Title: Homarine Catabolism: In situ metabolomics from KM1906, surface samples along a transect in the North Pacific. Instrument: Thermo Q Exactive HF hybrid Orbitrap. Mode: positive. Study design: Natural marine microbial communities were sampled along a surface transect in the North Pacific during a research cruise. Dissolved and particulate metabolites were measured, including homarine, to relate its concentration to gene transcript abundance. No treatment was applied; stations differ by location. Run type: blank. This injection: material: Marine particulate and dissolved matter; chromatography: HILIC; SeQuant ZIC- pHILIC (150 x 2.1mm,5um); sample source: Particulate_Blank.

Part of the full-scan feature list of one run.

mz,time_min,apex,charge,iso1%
367.029,7.09,8.9e4,-,-
150.027,7.09,5.5e4,-,-
95.050,7.09,5.4e4,-,-
185.173,7.09,3.5e4,-,-
89.080,7.09,3.5e4,-,-
324.217,7.09,3.3e4,-,-
228.092,7.09,3.2e4,-,-
96.056,7.09,2.5e4,-,-
91.030,7.10,1.1e5,-,-
167.068,7.10,2.6e4,-,-
205.086,7.12,3.2e4,-,-
384.359,7.13,4.0e4,-,-
338.056,7.13,3.6e4,-,-
198.128,7.13,3.2e4,-,-
175.102,7.16,3.9e4,-,-
94.546,7.18,1.3e5,-,-
107.072,7.18,7.0e4,-,-
95.050,7.18,5.0e4,-,-
202.144,7.18,3.0e4,-,-
226.108,7.18,2.6e4,-,-
396.917,7.18,2.6e4,-,-
239.149,7.18,2.6e4,-,-
233.915,7.18,2.5e4,-,-
126.128,7.20,3.5e4,-,-
166.050,7.20,2.9e4,-,-
237.122,7.20,2.9e4,-,-
171.138,7.21,3.6e4,-,-
447.348,7.21,2.6e4,-,-
80.050,7.23,1.2e5,-,-
122.097,7.23,4.1e4,-,-
111.067,7.23,3.0e4,-,-
84.045,7.23,2.9e4,-,-
108.045,7.23,2.6e4,-,-
85.051,7.24,5.1e4,-,-
120.056,7.24,5.1e4,-,-
226.053,7.24,4.1e4,-,-
123.056,7.24,4.0e4,-,-
115.964,7.24,3.0e4,-,-
140.107,7.24,2.9e4,-,-
257.100,7.24,2.8e4,-,-
244.118,7.24,2.8e4,-,-
182.165,7.26,7.6e4,-,-
217.107,7.26,4.9e4,-,-
413.988,7.26,3.4e4,-,-
340.348,7.26,3.3e4,-,-
680.481,7.26,3.2e4,-,-
119.085,7.26,3.0e4,-,-
259.951,7.26,2.6e4,-,-
225.199,7.28,1.1e5,-,-
98.091,7.28,5.8e4,-,-
226.205,7.28,5.1e4,-,-
187.144,7.28,3.3e4,-,-
93.045,7.28,3.2e4,-,-
226.211,7.28,3.1e4,-,-
261.243,7.28,2.9e4,-,-
536.166,7.28,2.9e4,-,-
366.373,7.28,2.8e4,-,-
245.194,7.28,2.8e4,-,-
213.094,7.28,2.7e4,-,-
172.097,7.29,4.7e4,-,-
101.026,7.29,3.8e4,-,-
233.112,7.29,3.6e4,-,-
125.082,7.29,3.2e4,-,-
234.185,7.31,5.3e4,-,-
199.181,7.31,5.1e4,-,-
140.126,7.31,5.1e4,-,-
102.055,7.31,3.9e4,-,-
164.971,7.31,3.0e4,-,-
218.212,7.31,2.8e4,-,-
94.546,7.32,1.4e5,-,-
86.097,7.32,6.2e4,-,-
168.044,7.32,4.7e4,-,-
102.022,7.32,3.3e4,-,-
124.038,7.34,5.2e4,-,-
144.138,7.34,4.5e4,-,-
163.001,7.34,4.3e4,-,-
229.199,7.34,4.3e4,-,-
403.058,7.34,3.3e4,-,-
383.079,7.34,3.1e4,-,-
82.053,7.34,3.0e4,-,-
158.118,7.34,3.0e4,-,-
399.109,7.35,7.6e4,-,-
100.937,7.35,5.2e4,-,-
180.381,7.35,5.2e4,-,-
181.646,7.35,5.0e4,-,-
216.096,7.35,4.7e4,-,-
396.037,7.35,4.2e4,-,-
150.965,7.35,4.1e4,-,-
142.077,7.35,3.7e4,-,-
163.033,7.35,3.6e4,-,-
211.108,7.35,3.6e4,-,-
300.977,7.35,3.3e4,-,-
236.074,7.35,3.3e4,-,-
185.077,7.35,3.2e4,-,-
162.985,7.35,3.1e4,-,-
225.021,7.35,2.9e4,-,-
104.107,7.35,2.5e4,-,-
119.992,7.37,1.2e5,-,-
227.184,7.37,4.4e4,-,-
709.516,7.37,2.9e4,-,-
